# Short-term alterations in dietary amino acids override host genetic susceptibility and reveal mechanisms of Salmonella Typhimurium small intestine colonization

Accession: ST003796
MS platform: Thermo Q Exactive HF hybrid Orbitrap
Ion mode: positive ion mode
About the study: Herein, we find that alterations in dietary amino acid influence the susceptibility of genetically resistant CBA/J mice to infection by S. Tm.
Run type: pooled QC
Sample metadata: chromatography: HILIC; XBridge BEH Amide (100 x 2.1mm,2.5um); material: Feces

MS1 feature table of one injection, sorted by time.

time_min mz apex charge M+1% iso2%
9.57 1027.3746 1.3e6 - - -
9.57 356.1562 1.2e6 1 16 -
9.57 476.2714 1.1e6 - - -
9.57 389.2140 9.9e5 1 16 -
9.57 454.2407 9.7e5 1 19 -
9.57 282.1182 9.1e5 - - -
9.57 487.1656 7.7e5 1 24 -
9.57 385.2191 7.2e5 1 20 -
9.57 130.5485 6.4e5 - - -
9.57 475.2875 5.5e5 - - -
9.57 222.6557 4.6e5 2 16 -
9.57 726.2658 4.6e5 1 33 -
9.57 278.0870 2.2e6 1 11 -
9.57 340.1614 6.6e5 1 18 -
9.57 280.1390 6.3e5 1 13 -
9.57 367.1723 5.7e5 1 24 -
9.57 307.1021 4.4e5 - - -
9.57 376.1460 4.3e5 - - -
9.59 260.0529 7.3e5 - - -
9.59 328.1389 5.2e5 - - -
9.59 837.8888 4.7e5 2 94 -
9.59 528.1615 8.0e5 - - -
9.59 695.3594 4.9e5 2 88 -
9.60 341.1567 9.1e5 1 17 -
9.60 383.2035 5.0e5 1 17 -
9.61 274.1396 1.9e6 - - -
9.61 462.2870 1.7e6 2 52 -
9.61 278.1234 9.0e5 - - -
9.61 146.1288 6.9e5 - - -
9.61 458.1991 6.8e5 1 19 -
9.61 397.2557 5.6e5 - - -
9.61 416.2503 5.1e5 1 23 -
9.62 319.1975 4.6e5 - - -
9.62 408.2342 5.2e5 - - -
9.63 289.1870 3.2e6 1 12 -
9.63 118.0861 8.4e5 - - -
9.63 438.2346 5.9e5 1 27 -
9.63 685.3750 6.3e5 2 67 -
9.63 402.2346 4.7e5 1 18 -
9.64 381.1879 4.9e5 - - -
